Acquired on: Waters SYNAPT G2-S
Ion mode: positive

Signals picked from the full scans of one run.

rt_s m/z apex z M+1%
319 309.130 5.5e2 - -
319 374.162 3.8e2 - -
319 201.887 3.6e2 - -
319 247.885 3.6e2 - -
322 203.107 2.3e3 - -
322 191.940 2.1e3 - -
322 223.094 2.0e3 - -
322 305.185 1.6e3 - -
322 287.126 1.1e3 - -
322 239.057 9.3e2 - -
322 131.951 7.8e2 - -
322 309.938 6.9e2 - -
322 153.022 6.5e2 - -
322 111.969 6.2e2 - -
327 115.054 1.9e3 - -
327 133.065 1.8e3 - -
327 415.156 4.7e2 - -
327 168.101 4.6e2 - -
327 331.208 4.3e2 - -
327 181.073 3.9e2 - -
327 210.034 3.9e2 - -
330 142.966 1.3e3 - -
330 410.149 6.7e2 - -
330 461.140 5.9e2 - -
330 207.111 4.7e2 - -
330 187.126 4.3e2 - -
330 234.864 2.4e2 - -
335 407.165 1.8e3 - -
335 270.907 3.9e2 - -
339 425.140 1.8e3 - -
339 345.186 1.5e3 - -
339 195.136 9.0e2 - -
339 391.133 5.4e2 - -
339 246.893 3.1e2 - -
343 451.194 8.7e2 - -
347 311.146 2.1e3 - -
347 125.096 1.5e3 - -
350 231.101 2.3e3 - -
350 239.090 1.3e3 - -
350 221.116 1.3e3 - -
350 179.069 1.3e3 - -
350 221.079 1.1e3 - -
355 155.085 2.0e3 - -
355 227.142 1.9e3 - -
355 143.086 1.7e3 - -
355 157.101 1.5e3 - -
355 235.133 1.5e3 - -
355 117.070 1.3e3 - -
355 453.166 1.2e3 - -
355 183.116 1.2e3 - -
355 141.959 1.1e3 - -
355 407.129 6.9e2 - -
355 137.060 6.6e2 - -
355 189.127 6.1e2 - -
355 459.178 5.3e2 - -
355 279.120 5.2e2 - -
359 245.116 2.3e3 - -
359 201.127 2.0e3 - -
359 435.161 1.8e3 - -
359 165.091 1.8e3 - -
359 263.126 1.4e3 - -
359 187.111 1.4e3 - -
359 175.076 8.5e2 - -
359 280.094 4.7e2 - -
364 433.146 1.3e3 - -
364 229.140 8.9e2 - -
364 236.167 7.9e2 - -
364 185.116 5.5e2 - -
367 161.096 2.2e3 - -
367 115.054 2.2e3 - -
367 121.065 1.8e3 - -
367 163.076 1.6e3 - -
367 377.193 1.5e3 - -
367 383.166 1.5e3 - -
367 225.163 1.1e3 - -
367 177.055 1.0e3 - -
372 551.279 1.9e3 - -
372 233.153 1.8e3 - -
372 219.138 1.6e3 - -
372 267.173 1.3e3 - -
372 205.122 1.2e3 - -
376 223.169 2.3e3 - -
376 141.070 2.0e3 - -
376 128.062 1.8e3 - -
376 205.158 1.8e3 - -
376 429.170 1.3e3 - -
376 251.178 1.2e3 - -
376 165.070 1.2e3 - -
376 179.106 8.7e2 - -
376 199.112 8.0e2 - -
379 451.155 2.2e3 - -
379 203.069 1.9e3 - -
379 118.065 1.7e3 - -
379 171.117 1.5e3 - -
379 537.263 1.4e3 - -
379 153.069 1.1e3 - -
379 175.148 1.0e3 - -
379 181.101 9.1e2 - -
379 311.144 9.0e2 - -
379 191.142 7.4e2 - -
